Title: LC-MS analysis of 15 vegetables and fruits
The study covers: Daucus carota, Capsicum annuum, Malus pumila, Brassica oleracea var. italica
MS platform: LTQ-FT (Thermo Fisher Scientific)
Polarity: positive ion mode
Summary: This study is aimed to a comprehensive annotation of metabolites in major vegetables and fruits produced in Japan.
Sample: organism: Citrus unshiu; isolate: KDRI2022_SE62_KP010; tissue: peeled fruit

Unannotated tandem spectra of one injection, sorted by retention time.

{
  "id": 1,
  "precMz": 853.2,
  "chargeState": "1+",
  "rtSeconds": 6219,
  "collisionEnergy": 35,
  "masses": [837.0,835.9,834.7,816.7,808.7,714.0,680.8,674.3,663.6,652.7,642.2,625.5,611.6,587.6,538.5,532.5,524.8,522.4,502.3,470.1,452.3,323.5],
  "heights": [211,180,1000,159,129,146,120,194,112,105,106,102,112,101,114,128,113,146,145,127,106,152]
}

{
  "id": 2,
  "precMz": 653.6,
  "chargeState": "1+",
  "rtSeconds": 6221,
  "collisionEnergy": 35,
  "masses": [635.7,634.7,407.1,401.3,389.3,383.4,373.2,371.3,369.3,355.3,341.2,333.2,327.2,323.0,303.3,243.2,232.9,219.0,215.1,201.1,190.9,187.0],
  "heights": [478,245,93,240,230,1000,65,99,111,184,127,138,68,80,66,66,86,118,138,177,93,138]
}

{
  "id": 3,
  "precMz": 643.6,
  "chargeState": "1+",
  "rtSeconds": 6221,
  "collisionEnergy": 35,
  "masses": [643.6,626.5,625.5,615.4,607.4,589.6,583.7,567.0,509.5,496.2,473.7,455.6,431.4,417.2,390.4,383.5,365.1,336.4,335.4,265.2,236.4,233.2],
  "heights": [60,85,388,59,98,66,49,67,86,48,54,86,77,78,58,73,78,490,1000,50,48,79]
}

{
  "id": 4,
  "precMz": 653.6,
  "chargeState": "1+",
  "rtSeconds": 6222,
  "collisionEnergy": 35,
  "masses": [636.7,635.9,406.7,402.3,401.2,389.1,384.2,383.2,369.2,355.3,345.4,341.3,333.3,327.4,243.1,229.2,219.1,215.1,202.1,201.0,190.7,187.0],
  "heights": [109,126,89,73,231,231,302,1000,248,152,75,166,150,73,84,95,74,158,83,139,108,130]
}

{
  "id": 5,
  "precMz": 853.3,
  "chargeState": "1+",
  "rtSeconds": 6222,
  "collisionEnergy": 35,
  "masses": [849.4,835.9,835.0,834.4,820.8,815.9,810.8,798.7,775.5,754.0,657.6,632.3,625.4,600.7,521.3,517.7,423.2,396.6,374.4,373.4,297.5,284.3],
  "heights": [344,272,693,1000,292,174,305,405,370,276,184,261,194,177,163,375,361,285,236,206,335,177]
}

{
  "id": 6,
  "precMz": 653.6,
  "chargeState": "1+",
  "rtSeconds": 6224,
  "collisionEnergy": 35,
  "masses": [635.5,634.6,406.9,403.4,401.1,389.4,383.3,371.1,369.3,355.3,345.3,341.1,333.2,327.2,313.2,299.1,257.1,243.1,228.9,219.1,215.1,201.0],
  "heights": [449,251,131,57,297,82,1000,59,155,177,64,75,165,108,61,59,66,74,125,168,146,221]
}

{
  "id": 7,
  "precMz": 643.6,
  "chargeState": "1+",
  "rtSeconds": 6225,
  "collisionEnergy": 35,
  "masses": [643.8,625.4,601.5,599.5,598.6,597.8,569.7,515.7,461.3,336.5,335.4],
  "heights": [68,216,51,43,62,68,70,51,65,335,1000]
}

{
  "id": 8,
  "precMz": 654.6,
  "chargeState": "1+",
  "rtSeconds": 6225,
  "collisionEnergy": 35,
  "masses": [636.7,635.5,407.0,402.2,401.2,390.3,389.1,384.4,383.3,371.4,369.2,356.3,355.4,341.4,333.3,233.0,229.1,219.0,215.1,205.0,202.2,201.0],
  "heights": [165,144,113,130,428,92,231,368,1000,128,117,148,179,142,94,101,98,137,228,123,108,313]
}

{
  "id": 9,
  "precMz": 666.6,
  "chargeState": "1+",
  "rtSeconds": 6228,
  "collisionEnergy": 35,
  "masses": [649.7,648.7,647.7,630.6,610.5,609.9,608.4,554.3,553.3,311.4],
  "heights": [53,888,1000,78,474,184,50,200,113,42]
}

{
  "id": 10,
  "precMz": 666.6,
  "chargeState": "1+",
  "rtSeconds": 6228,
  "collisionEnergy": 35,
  "masses": [651.4,650.6,649.9,633.0,626.5,622.7,481.7,313.4,310.3,293.2,275.3],
  "heights": [70,198,172,55,97,1000,61,43,586,81,74]
}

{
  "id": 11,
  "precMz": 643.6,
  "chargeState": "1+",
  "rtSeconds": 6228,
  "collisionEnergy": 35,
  "masses": [626.5,625.6,624.7,607.3,597.8,567.1,543.5,336.5,335.4,308.4],
  "heights": [85,176,43,42,80,40,40,279,1000,124]
}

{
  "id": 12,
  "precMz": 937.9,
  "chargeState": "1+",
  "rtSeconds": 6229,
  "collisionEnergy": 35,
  "masses": [922.0,921.3,920.0,685.3,669.1,625.4,607.4,606.7,495.2,472.2,458.5,449.0,447.2,435.2,433.3,431.0,417.1],
  "heights": [42,46,47,193,157,53,65,89,76,52,45,62,58,381,41,594,1000]
}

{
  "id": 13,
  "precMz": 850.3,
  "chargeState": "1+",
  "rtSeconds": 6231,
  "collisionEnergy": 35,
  "masses": [834.6,833.5,832.8,831.6,792.1,761.0,740.6,739.8,717.6,635.3,631.1,625.5,614.2,587.7,584.6,568.3,539.4,519.8,518.8,283.4,282.2,281.3],
  "heights": [104,85,158,1000,118,73,91,67,70,124,92,101,98,92,91,122,157,104,94,64,556,543]
}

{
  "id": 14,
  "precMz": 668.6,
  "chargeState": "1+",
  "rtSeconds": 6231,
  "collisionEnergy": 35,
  "masses": [650.7,649.7,644.3,633.0,626.6,625.7,624.3,622.7,605.4,583.9,458.5,438.5,429.4,418.3,415.5,390.4,389.4,370.5,338.3,337.2,312.5,310.2],
  "heights": [819,364,81,106,384,215,81,1000,140,89,69,86,80,129,86,183,147,137,148,122,102,797]
}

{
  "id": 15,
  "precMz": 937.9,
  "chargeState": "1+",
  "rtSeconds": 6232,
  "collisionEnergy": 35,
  "masses": [937.9,920.7,779.9,685.7,669.2,470.9,458.4,449.0,435.2,433.0,431.0,417.2,305.4,275.2],
  "heights": [132,52,53,268,54,62,42,181,176,43,574,1000,66,44]
}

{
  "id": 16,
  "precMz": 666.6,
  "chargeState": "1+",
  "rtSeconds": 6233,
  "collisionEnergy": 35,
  "masses": [651.7,650.7,650.0,649.0,644.3,643.6,626.6,625.6,622.7,612.5,605.5,604.5,587.5,583.1,580.4,406.7,337.1,310.4,292.9,275.2,255.2,227.1],
  "heights": [129,551,330,54,56,164,357,141,1000,65,72,81,146,83,59,56,59,921,54,179,88,52]
}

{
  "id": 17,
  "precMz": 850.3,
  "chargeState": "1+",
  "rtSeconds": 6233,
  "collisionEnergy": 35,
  "masses": [832.9,831.8,814.8,787.2,775.6,770.5,715.3,637.7,636.7,635.5,606.1,597.4,594.3,520.3,519.4,420.9,391.6,309.4,295.4,282.4,281.3,267.2],
  "heights": [212,1000,127,96,140,166,224,148,95,150,253,197,146,157,615,153,477,299,101,379,939,148]
}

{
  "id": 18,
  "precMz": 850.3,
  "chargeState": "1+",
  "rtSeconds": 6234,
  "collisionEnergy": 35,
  "masses": [833.8,832.8,797.0,787.6,770.5,769.7,766.9,751.9,749.5,727.5,719.9,637.4,598.0,595.4,569.9,563.6,520.4,455.3,373.4,283.6,282.5,281.3],
  "heights": [208,1000,153,271,219,122,107,138,132,155,139,155,146,153,165,104,356,170,173,191,621,265]
}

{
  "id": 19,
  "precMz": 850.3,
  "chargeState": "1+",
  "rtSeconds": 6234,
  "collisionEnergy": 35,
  "masses": [833.8,816.7,815.8,810.5,791.8,788.3,774.4,763.5,754.8,748.5,715.7,700.4,683.3,625.6,578.4,569.4,522.5,521.5,507.4,493.6,480.9,282.4],
  "heights": [1000,162,106,112,190,135,207,291,200,110,133,126,111,174,131,159,292,241,200,119,149,162]
}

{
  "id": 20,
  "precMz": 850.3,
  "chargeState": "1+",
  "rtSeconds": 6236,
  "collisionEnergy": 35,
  "masses": [849.9,832.5,831.8,821.7,813.8,805.1,772.6,770.6,763.6,743.1,719.6,697.3,676.4,636.2,635.4,597.4,596.6,591.5,588.2,519.6,282.4,281.4],
  "heights": [302,823,804,143,236,174,135,141,151,160,152,186,186,248,151,314,161,195,164,1000,571,561]
}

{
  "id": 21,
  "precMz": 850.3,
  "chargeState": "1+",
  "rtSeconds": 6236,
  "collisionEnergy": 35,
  "masses": [850.6,833.6,832.7,814.3,790.5,782.9,779.8,769.9,734.6,732.3,704.9,697.8,596.0,520.4,483.8,469.4,431.4,416.1,353.2,311.2,282.5,281.3],
  "heights": [141,270,1000,68,56,61,137,149,107,181,78,101,97,355,137,126,60,95,73,93,157,446]
}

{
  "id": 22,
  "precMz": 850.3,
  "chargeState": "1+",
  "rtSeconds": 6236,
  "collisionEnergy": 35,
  "masses": [834.9,833.7,820.7,815.5,755.9,735.6,724.8,719.4,705.8,689.8,685.3,661.9,637.2,605.1,599.7,589.6,567.6,547.3,538.6,493.2,445.3,281.3],
  "heights": [387,1000,174,198,222,166,231,219,193,208,208,466,172,230,288,163,228,233,327,164,284,820]
}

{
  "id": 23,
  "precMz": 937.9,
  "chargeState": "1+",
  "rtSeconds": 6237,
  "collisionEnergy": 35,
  "masses": [919.8,918.8,685.7,669.4,583.2,449.3,435.0,432.9,431.2,429.3,417.2,415.1,375.2,305.3,276.9],
  "heights": [55,41,258,55,46,59,197,92,441,73,1000,46,69,89,45]
}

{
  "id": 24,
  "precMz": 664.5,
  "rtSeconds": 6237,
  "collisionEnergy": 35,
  "masses": [646.7,608.4,607.3,552.4,551.3,496.2,495.3],
  "heights": [267,915,1000,375,456,56,63]
}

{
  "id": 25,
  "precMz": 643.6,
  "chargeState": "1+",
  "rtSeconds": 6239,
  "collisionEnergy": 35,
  "masses": [627.4,626.5,608.6,599.5,586.7,584.6,570.7,557.4,555.6,530.4,507.8,498.4,368.5,349.2,337.5,336.4,335.4,334.7,305.4,303.3,300.3,237.2],
  "heights": [142,756,117,66,77,116,157,89,112,66,67,90,109,133,329,980,1000,89,183,85,81,92]
}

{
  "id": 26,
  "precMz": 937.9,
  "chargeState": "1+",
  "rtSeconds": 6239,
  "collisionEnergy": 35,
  "masses": [921.1,920.2,685.5,681.4,670.3,472.2,458.4,449.2,436.0,435.2,433.2,432.2,431.0,418.1,417.1,415.0,372.0],
  "heights": [47,49,135,71,69,51,68,155,41,231,97,94,687,261,1000,68,50]
}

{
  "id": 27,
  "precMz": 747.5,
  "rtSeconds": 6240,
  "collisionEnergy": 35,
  "masses": [730.6,729.5,728.6,718.7,711.6,710.7,693.7,687.8,675.6,669.2,663.5,662.8,658.3,647.6,643.5,631.1,607.5,332.6,327.2,299.2,287.2,239.2],
  "heights": [89,680,286,86,86,55,76,93,60,70,1000,237,60,101,66,60,106,56,60,85,58,59]
}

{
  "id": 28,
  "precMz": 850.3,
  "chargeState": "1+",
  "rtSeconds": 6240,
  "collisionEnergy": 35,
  "masses": [833.7,832.7,805.2,792.2,787.8,783.6,760.5,751.7,628.3,615.6,604.7,550.5,519.8,504.4,487.1,433.3,299.1,283.5,282.5,281.3,267.0,265.2],
  "heights": [206,1000,69,71,123,87,59,84,138,81,149,120,193,78,75,69,69,187,136,172,149,58]
}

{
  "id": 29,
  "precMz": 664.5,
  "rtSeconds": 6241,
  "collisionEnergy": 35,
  "masses": [646.6,608.3,607.3,552.3,551.3,495.3],
  "heights": [64,620,1000,257,448,45]
}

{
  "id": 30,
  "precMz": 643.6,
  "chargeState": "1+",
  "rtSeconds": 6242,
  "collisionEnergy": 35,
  "masses": [628.7,627.3,626.5,614.4,612.7,567.8,565.9,546.6,510.1,455.7,429.3,416.5,390.1,377.2,337.8,336.4,335.5,324.4,308.4,265.1,257.5,247.2],
  "heights": [276,386,1000,135,96,90,120,127,90,109,96,96,116,94,181,577,830,129,178,108,118,90]
}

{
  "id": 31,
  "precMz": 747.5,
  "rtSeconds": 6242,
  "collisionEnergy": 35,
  "masses": [730.4,729.6,728.6,711.9,687.5,673.6,663.4,659.6,641.8,617.2,607.2,601.4,575.5,573.4,547.2,531.6,480.6],
  "heights": [123,366,358,83,76,94,1000,91,44,40,55,49,53,52,45,49,41]
}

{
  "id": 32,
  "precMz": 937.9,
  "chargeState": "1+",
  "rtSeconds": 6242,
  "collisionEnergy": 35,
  "masses": [685.8,449.3,435.2,433.2,432.0,431.1,418.2,417.1,387.4,371.2,333.5],
  "heights": [78,172,158,115,167,530,194,1000,50,50,77]
}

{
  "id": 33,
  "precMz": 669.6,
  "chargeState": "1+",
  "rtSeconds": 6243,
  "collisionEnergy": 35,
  "masses": [655.6,651.6,640.4,627.7,623.7,622.8,616.1,609.8,598.0,595.6,564.6,529.4,499.4,493.5,485.5,447.2,439.4,403.4,333.0,311.4,310.2,269.3],
  "heights": [195,1000,98,226,359,419,218,175,203,111,81,349,118,95,91,81,91,137,93,216,263,125]
}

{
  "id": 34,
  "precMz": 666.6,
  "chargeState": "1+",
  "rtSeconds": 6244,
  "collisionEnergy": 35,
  "masses": [649.8,649.1,648.0,642.9,625.5,611.5,597.1,586.1,579.0,555.6,554.5,553.2,541.4,493.4,454.5,443.3,417.6,415.4,407.1,369.3,337.2,311.4],
  "heights": [389,1000,70,129,390,205,127,105,73,126,154,198,85,57,63,63,111,108,125,61,80,160]
}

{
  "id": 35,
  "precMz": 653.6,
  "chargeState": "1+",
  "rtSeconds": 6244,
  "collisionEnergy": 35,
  "masses": [635.7,634.9,407.2,406.5,401.3,389.3,383.2,373.1,371.4,369.2,355.3,351.2,341.2,333.3,313.1,233.1,219.1,216.4,215.1,205.0,201.0,187.0],
  "heights": [314,248,60,57,271,178,1000,65,119,121,240,80,160,102,77,64,69,64,164,97,168,103]
}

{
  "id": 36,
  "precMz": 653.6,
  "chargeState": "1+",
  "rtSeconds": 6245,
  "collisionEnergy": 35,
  "masses": [636.5,407.0,402.2,401.3,390.3,389.2,384.3,383.3,371.4,369.3,355.3,341.3,333.3,327.2,313.1,229.1,219.1,215.9,215.1,202.1,201.1,187.1],
  "heights": [228,118,67,234,58,189,171,1000,73,98,193,77,117,93,65,77,71,70,104,77,143,112]
}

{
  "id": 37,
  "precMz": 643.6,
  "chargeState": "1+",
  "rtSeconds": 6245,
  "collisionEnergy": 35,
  "masses": [626.5,614.7,610.2,600.6,584.5,570.6,566.1,542.7,528.5,522.1,491.9,439.0,410.1,337.5,336.4,335.4,318.2,256.4,254.3,250.1,229.0,187.0],
  "heights": [521,151,101,122,62,141,55,56,102,83,160,96,81,221,825,1000,84,107,74,67,85,71]
}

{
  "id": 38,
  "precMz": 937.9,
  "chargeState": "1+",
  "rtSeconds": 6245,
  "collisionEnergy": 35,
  "masses": [920.1,780.5,741.7,686.6,685.6,457.9,450.0,449.2,436.3,435.2,433.2,432.2,431.1,418.2,417.1,415.2],
  "heights": [45,61,50,91,120,180,67,83,76,224,64,93,543,200,1000,64]
}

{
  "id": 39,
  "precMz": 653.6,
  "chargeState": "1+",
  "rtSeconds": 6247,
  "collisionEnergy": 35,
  "masses": [635.6,634.7,406.8,401.1,389.4,383.4,373.2,371.4,369.3,355.3,351.1,345.3,341.3,333.3,327.3,247.1,229.0,219.0,215.0,205.1,201.0,187.0],
  "heights": [334,315,102,349,234,1000,74,141,184,208,62,84,66,132,117,64,98,186,170,155,312,86]
}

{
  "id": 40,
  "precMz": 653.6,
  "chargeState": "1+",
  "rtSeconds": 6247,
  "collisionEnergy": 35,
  "masses": [636.5,635.5,406.8,402.4,401.4,389.2,384.4,383.3,371.3,369.3,355.4,351.2,333.3,319.3,313.4,229.2,219.1,215.1,205.0,202.0,201.0,187.0],
  "heights": [172,134,102,93,266,114,316,1000,110,162,161,84,108,77,78,112,102,173,119,78,161,99]
}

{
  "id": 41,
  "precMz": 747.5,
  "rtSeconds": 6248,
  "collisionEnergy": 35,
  "masses": [747.6,730.2,729.5,728.5,711.3,701.5,700.1,689.6,687.8,686.8,663.4,642.3,639.4,630.8,547.4,543.1,493.0,485.4,417.4,310.6,241.3],
  "heights": [109,41,336,503,94,45,40,58,122,70,1000,49,44,44,52,51,53,48,43,54,75]
}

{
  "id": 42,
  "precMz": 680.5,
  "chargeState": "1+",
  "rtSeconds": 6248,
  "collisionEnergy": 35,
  "masses": [662.9,661.9,645.0,643.7,635.4,633.6,631.4,624.5,622.8,608.5,606.4,589.5,567.4,557.0,531.4,451.1,450.4,404.8,316.4,307.0,291.2,251.1],
  "heights": [265,1000,71,64,97,117,120,172,98,113,55,60,89,59,59,56,58,73,69,57,95,65]
}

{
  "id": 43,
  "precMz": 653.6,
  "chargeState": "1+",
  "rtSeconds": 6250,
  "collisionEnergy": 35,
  "masses": [635.6,634.7,406.9,401.2,389.3,383.3,373.4,371.2,369.3,355.3,341.2,333.2,319.2,257.2,233.0,229.1,219.0,215.1,205.0,201.0,190.9,187.0],
  "heights": [228,161,96,299,176,1000,108,98,140,116,75,140,59,78,79,56,63,140,84,190,64,71]
}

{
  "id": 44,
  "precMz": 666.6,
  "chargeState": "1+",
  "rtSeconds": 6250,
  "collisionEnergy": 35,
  "masses": [650.8,649.9,649.2,631.8,625.4,621.6,611.3,610.5,604.0,603.4,593.2,579.4,563.3,554.4,497.3,484.5,453.3,407.0,402.3,389.3,383.4,311.6],
  "heights": [161,935,1000,164,766,122,222,238,135,111,248,194,122,141,136,194,134,205,138,341,278,165]
}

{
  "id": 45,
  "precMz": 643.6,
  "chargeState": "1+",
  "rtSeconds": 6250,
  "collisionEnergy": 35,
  "masses": [626.2,625.5,607.5,585.6,583.6,513.1,511.5,495.4,469.4,443.5,439.3,437.4,394.5,388.4,336.5,335.4,333.5,309.2,308.2,251.2,206.8],
  "heights": [158,424,124,125,116,65,45,58,48,74,45,48,85,50,266,1000,44,40,78,46,54]
}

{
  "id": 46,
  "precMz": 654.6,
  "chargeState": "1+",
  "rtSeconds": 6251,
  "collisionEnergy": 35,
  "masses": [636.6,635.5,407.1,401.3,389.3,384.4,383.3,373.2,371.3,370.2,369.3,356.1,355.4,345.3,341.4,333.3,232.9,229.1,219.0,215.0,201.9,201.0],
  "heights": [141,106,100,364,80,296,1000,61,92,89,136,64,207,76,120,74,67,98,139,221,56,183]
}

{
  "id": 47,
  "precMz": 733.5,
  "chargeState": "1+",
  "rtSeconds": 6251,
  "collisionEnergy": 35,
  "masses": [715.7,714.6,702.6,687.9,686.7,675.0,673.5,655.6,648.5,647.4,631.7,605.5,578.1,575.6,533.2,523.3,519.6,471.5,441.0,427.3,303.3,288.6],
  "heights": [724,1000,168,156,144,226,565,181,271,128,163,120,112,127,171,187,130,173,118,132,117,120]
}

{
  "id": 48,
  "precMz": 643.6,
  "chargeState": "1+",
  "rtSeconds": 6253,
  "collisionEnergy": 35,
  "masses": [643.7,625.7,625.0,608.2,600.7,597.7,596.7,585.6,583.5,561.5,537.8,515.5,513.1,495.6,469.4,461.4,429.5,363.4,336.4,335.4,308.4,256.4],
  "heights": [234,218,119,58,46,55,51,121,95,54,42,50,65,68,64,53,42,41,207,1000,51,63]
}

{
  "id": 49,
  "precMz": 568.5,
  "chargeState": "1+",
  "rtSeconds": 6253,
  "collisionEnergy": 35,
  "masses": [551.6,550.6,330.3],
  "heights": [119,1000,116]
}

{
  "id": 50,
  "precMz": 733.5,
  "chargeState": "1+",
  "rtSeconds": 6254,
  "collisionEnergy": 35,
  "masses": [715.7,714.7,698.6,697.1,687.4,675.7,674.7,673.4,672.4,670.7,663.6,659.6,645.7,632.9,615.6,603.2,559.5,551.2,538.1,334.6,325.3,309.4],
  "heights": [1000,694,122,188,158,287,310,285,156,98,108,99,276,101,169,174,107,178,118,97,125,99]
}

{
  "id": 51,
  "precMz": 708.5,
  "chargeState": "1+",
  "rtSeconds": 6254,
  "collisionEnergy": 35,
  "masses": [663.3,607.4],
  "heights": [1000,138]
}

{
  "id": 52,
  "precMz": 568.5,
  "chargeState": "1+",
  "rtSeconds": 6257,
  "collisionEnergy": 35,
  "masses": [551.6,550.6,330.3],
  "heights": [137,1000,118]
}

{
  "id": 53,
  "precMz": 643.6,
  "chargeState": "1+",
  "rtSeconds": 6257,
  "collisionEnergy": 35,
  "masses": [625.6,612.2,607.6,600.6,598.5,597.6,587.2,585.5,583.3,569.1,555.5,530.2,512.1,499.5,497.3,435.4,425.1,415.4,366.7,336.5,335.3,256.3],
  "heights": [433,107,55,47,43,77,48,250,76,85,78,43,48,68,58,75,51,59,48,231,1000,103]
}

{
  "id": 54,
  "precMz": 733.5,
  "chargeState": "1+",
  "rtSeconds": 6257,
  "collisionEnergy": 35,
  "masses": [715.7,714.6,701.4,699.3,697.4,687.6,675.6,674.6,673.6,672.7,671.8,659.6,645.5,643.8,643.0,631.5,615.6,597.0,585.4,561.5,547.4,461.5],
  "heights": [1000,634,178,116,332,250,200,171,496,325,258,161,454,353,120,171,128,249,182,118,217,169]
}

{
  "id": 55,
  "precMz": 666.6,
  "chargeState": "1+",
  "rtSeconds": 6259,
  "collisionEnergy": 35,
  "masses": [648.6,647.7,635.4,634.4,620.9,617.5,610.4,609.4,603.4,599.4,589.3,585.7,578.3,554.4,553.3,548.3,535.4,529.8,494.4,452.5,421.3,281.3],
  "heights": [352,340,105,133,194,337,1000,547,167,149,85,176,133,403,287,101,90,94,91,139,96,98]
}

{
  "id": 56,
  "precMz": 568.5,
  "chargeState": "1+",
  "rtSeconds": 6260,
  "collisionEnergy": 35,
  "masses": [551.6,550.6,330.3],
  "heights": [133,1000,125]
}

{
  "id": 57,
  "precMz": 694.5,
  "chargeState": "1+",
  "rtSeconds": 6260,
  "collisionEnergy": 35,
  "masses": [663.4,607.3],
  "heights": [1000,59]
}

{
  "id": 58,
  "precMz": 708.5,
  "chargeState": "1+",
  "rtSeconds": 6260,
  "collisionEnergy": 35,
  "masses": [663.4,607.4],
  "heights": [1000,141]
}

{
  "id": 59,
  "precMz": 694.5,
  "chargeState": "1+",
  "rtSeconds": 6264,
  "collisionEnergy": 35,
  "masses": [663.3,607.4],
  "heights": [1000,73]
}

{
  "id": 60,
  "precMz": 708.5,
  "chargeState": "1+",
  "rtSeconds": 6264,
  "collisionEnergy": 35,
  "masses": [663.4,607.3],
  "heights": [1000,137]
}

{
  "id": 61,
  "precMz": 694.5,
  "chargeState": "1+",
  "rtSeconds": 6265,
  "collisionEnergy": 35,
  "masses": [664.4,663.4,607.5],
  "heights": [502,1000,43]
}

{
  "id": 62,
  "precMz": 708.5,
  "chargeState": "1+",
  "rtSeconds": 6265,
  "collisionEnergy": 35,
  "masses": [664.5,663.4,607.3],
  "heights": [307,1000,118]
}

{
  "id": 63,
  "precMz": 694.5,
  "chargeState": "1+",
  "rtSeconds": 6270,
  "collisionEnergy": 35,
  "masses": [663.4,607.4],
  "heights": [1000,72]
}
